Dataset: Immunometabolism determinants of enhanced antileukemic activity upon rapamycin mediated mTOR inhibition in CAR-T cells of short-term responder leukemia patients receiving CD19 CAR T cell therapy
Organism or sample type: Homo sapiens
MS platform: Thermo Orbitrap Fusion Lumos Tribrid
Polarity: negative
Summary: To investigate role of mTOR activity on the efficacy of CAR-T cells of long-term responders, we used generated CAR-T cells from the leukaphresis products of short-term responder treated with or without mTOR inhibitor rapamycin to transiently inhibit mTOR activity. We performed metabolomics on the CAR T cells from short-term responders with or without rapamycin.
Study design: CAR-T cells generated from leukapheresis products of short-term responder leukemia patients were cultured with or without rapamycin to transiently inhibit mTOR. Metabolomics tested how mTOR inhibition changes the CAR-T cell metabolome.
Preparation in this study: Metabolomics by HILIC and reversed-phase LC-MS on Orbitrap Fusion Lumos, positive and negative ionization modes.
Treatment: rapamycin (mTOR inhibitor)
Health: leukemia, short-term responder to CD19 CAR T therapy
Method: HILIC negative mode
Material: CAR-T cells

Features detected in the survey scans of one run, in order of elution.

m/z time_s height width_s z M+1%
229.1810 97 2.3e5 4 - -
180.0337 97 1.7e5 4 - -
305.2156 97 1.7e5 8 - -
341.1793 97 1.5e5 5 - -
327.1635 97 1.1e5 5 - -
341.2697 97 8.7e4 8 - -
762.5091 97 5.6e4 9 - -
192.1156 97 4.8e4 4 - -
177.0922 97 4.5e4 11 - -
273.1272 98 2.8e5 7 2 23
185.0278 98 2.7e5 4 - -
213.1132 98 1.9e5 4 - -
207.0121 98 1.8e5 4 - -
169.0870 98 1.4e5 18 - -
270.1711 98 1.1e5 3 - -
355.1877 98 9.9e4 5 - -
226.1085 98 9.4e4 5 - -
327.2177 98 6.7e4 17 - -
183.1391 98 6.0e4 3 - -
299.2226 98 4.6e4 6 - -
157.0871 98 5.1e5 7 - -
253.1446 98 4.0e5 4 1 14
315.2541 98 3.0e5 4 - -
653.3024 98 3.0e5 4 1 41
171.0122 98 3.0e5 3 - -
215.1652 98 2.9e5 3 - -
209.1547 98 2.5e5 4 - -
122.9758 98 1.5e5 4 - -
285.2073 98 1.5e5 5 - -
160.9115 98 1.4e5 29 - -
193.0365 98 1.0e5 4 - -
195.1391 98 1.0e5 19 - -
235.1704 98 5.4e4 4 - -
372.1664 98 4.8e4 11 - -
135.9452 98 4.4e4 3 - -
285.1347 98 4.1e4 5 - -
167.0201 99 2.6e5 4 - -
201.1496 99 2.3e5 4 - -
149.0608 99 1.6e5 8 - -
166.0986 99 1.3e5 2 - -
445.1871 99 9.4e4 5 - -
271.1915 99 9.1e4 6 - -
287.2231 99 7.5e4 9 - -
239.0672 99 6.3e4 258 - -
205.0870 99 4.7e4 5 - -
181.0255 99 4.6e4 10 - -
359.2440 99 1.4e5 2 - -
116.0100 99 1.2e5 23 - -
508.1827 99 5.8e4 5 - -
345.2283 101 2.6e5 4 1 23
372.9720 101 1.9e5 14 - -
199.0976 101 1.7e5 6 - -
183.1026 101 1.7e5 7 - -
159.8868 101 6.5e4 11 - -
225.0077 101 3.0e5 3 - -
243.8993 101 1.5e5 10 - -
116.0099 101 1.5e5 4 - -
228.1605 101 1.5e5 12 - -
270.2075 101 1.1e5 4 - -
244.9759 101 9.7e4 14 - -
172.0252 101 6.7e4 14 - -
306.0141 101 4.3e4 2 - -
277.1446 102 3.6e5 6 1 16
124.9840 102 1.7e5 10 - -
187.1340 102 1.2e5 10 - -
162.9399 102 1.2e5 10 - -
186.9058 102 9.8e4 9 - -
162.9138 102 9.0e4 10 - -
248.9583 102 4.3e4 11 - -
188.9040 102 4.2e4 8 - -
231.9436 102 1.5e5 8 - -
159.9192 102 4.1e4 6 - -
201.9061 103 1.9e5 11 - -
293.9433 103 7.2e4 7 - -
213.0517 103 6.4e4 8 - -
331.2128 103 2.5e5 6 1 18
288.9763 103 8.9e4 110 - -
197.0429 103 6.5e4 11 - -
410.1624 103 5.7e4 12 - -
396.1468 103 5.4e4 11 - -
316.9212 103 4.8e4 6 - -
245.8947 104 6.4e4 10 - -
143.9915 105 3.3e5 15 - -
165.0864 105 9.8e4 7 - -
249.0323 105 8.5e4 6 - -
243.9167 105 7.7e4 13 - -
135.8948 105 6.7e4 26 - -
116.9304 105 5.6e4 7 - -
88.0670 105 5.4e4 7 - -
166.0622 105 4.7e4 22 - -
256.1918 105 4.4e4 5 - -
371.0598 106 1.5e5 7 1 25
182.0459 106 4.4e4 12 - -
510.3285 107 1.3e5 4 1 29
241.9964 108 2.1e5 44 2 24
447.3329 108 1.4e5 4 - -
485.0001 108 7.5e4 23 - -
114.9205 108 5.3e4 8 - -
221.8005 108 4.8e4 15 - -
317.1970 109 4.5e5 6 1 16
119.9470 109 1.2e5 19 - -
507.3540 109 8.1e4 4 - -
483.3096 109 7.3e4 3 - -
121.9441 109 5.4e4 10 - -
211.0976 109 1.5e5 10 - -
122.0841 109 4.7e4 18 - -
182.9970 109 4.2e4 4 - -
229.1810 110 5.1e4 29 - -
393.2780 110 6.2e4 14 - -
171.0775 111 1.6e5 198 - -
324.1797 111 9.8e4 5 - -
257.9473 111 9.8e4 216 - -
337.2363 111 9.7e4 90 - -
225.1497 111 6.6e4 8 - -
299.2227 111 5.5e4 14 - -
767.5436 111 5.0e4 12 1 74
345.1558 111 4.6e4 16 - -
419.3016 111 4.4e4 3 - -
264.1583 111 8.5e4 5 - -
92.9281 111 5.3e4 39 - -
366.2709 111 4.8e4 11 - -
136.8629 111 4.5e4 13 - -
92.9749 111 4.1e4 34 - -
242.9947 112 8.6e4 18 - -
325.1663 112 5.2e4 124 - -
329.2337 112 4.3e4 16 - -
333.1557 112 4.2e4 29 - -
185.0819 113 2.1e5 9 - -
112.9901 113 1.5e5 17 - -
142.0203 113 1.3e5 119 - -
116.9329 113 9.9e4 16 - -
722.5143 113 7.9e4 70 - -
744.5570 113 6.1e4 34 - -
263.9498 113 3.9e5 156 1 11
341.2698 113 1.4e5 8 1 22
288.9886 113 1.3e5 7 - -
215.1652 113 7.6e4 10 - -
246.9842 113 5.8e4 37 - -
328.1683 113 5.6e4 81 - -
419.0518 113 5.6e4 3 - -
365.2674 114 1.6e5 121 - -
751.5483 114 4.9e4 17 - -
271.9630 114 1.0e5 83 - -
229.0579 114 6.7e4 2 - -
255.1234 114 4.9e4 31 - -
174.9540 114 4.2e4 49 - -
116.9724 116 1.1e5 86 - -
203.1111 116 8.2e4 6 - -
116.9236 116 6.0e4 12 - -
112.9810 116 8.8e4 7 - -
144.0666 116 5.8e4 89 - -
88.9881 116 5.3e4 102 - -
285.2074 117 1.7e5 13 - -
341.9661 117 1.2e5 135 - -
112.9815 117 1.1e5 16 - -
269.1312 117 8.9e4 5 - -
116.9240 117 8.4e4 10 - -
158.9331 117 6.3e4 7 - -
130.9573 117 5.4e4 71 - -
767.5430 117 5.0e4 7 1 70
237.1497 117 4.4e4 7 - -
311.2231 117 4.3e4 81 - -
131.0726 118 8.7e4 5 - -
241.0725 118 6.9e4 6 - -
283.9632 118 4.9e4 63 - -
149.0245 118 4.2e4 23 - -
121.0295 119 5.1e5 39 - -
96.9696 119 1.5e5 155 - -
214.0792 119 1.5e5 7 - -
116.9331 119 1.2e5 14 - -
264.9402 119 7.0e4 72 - -
217.1081 119 5.5e4 91 - -
131.0728 119 1.0e5 4 - -
361.0567 119 5.3e4 7 - -
166.0145 119 4.5e4 51 - -
283.1551 119 4.4e4 7 - -
114.0656 120 1.5e5 7 - -
198.1136 120 4.8e4 28 - -
135.0451 120 2.1e5 10 - -
112.9900 120 1.3e5 13 - -
114.9206 122 5.4e4 14 - -
204.9731 122 4.1e4 20 - -
158.9331 122 7.1e4 3 - -
163.0612 123 1.9e5 14 - -
340.1401 123 5.9e4 10 - -
323.9612 123 9.6e4 76 - -
278.1847 123 4.8e4 88 - -
126.0560 123 4.5e4 92 - -
333.1112 124 4.4e5 12 1 21
191.0198 124 2.1e5 209 - -
360.1302 125 5.3e4 31 - -
135.0759 125 4.4e4 10 - -
197.1183 125 4.3e4 19 - -
263.0230 126 4.9e4 9 - -
271.1915 126 2.1e5 14 1 20
116.9331 127 1.4e5 9 - -
288.0096 127 1.0e5 20 - -
288.0133 127 2.2e5 136 - -
116.9327 127 1.0e5 7 - -
103.0132 127 4.6e4 6 - -
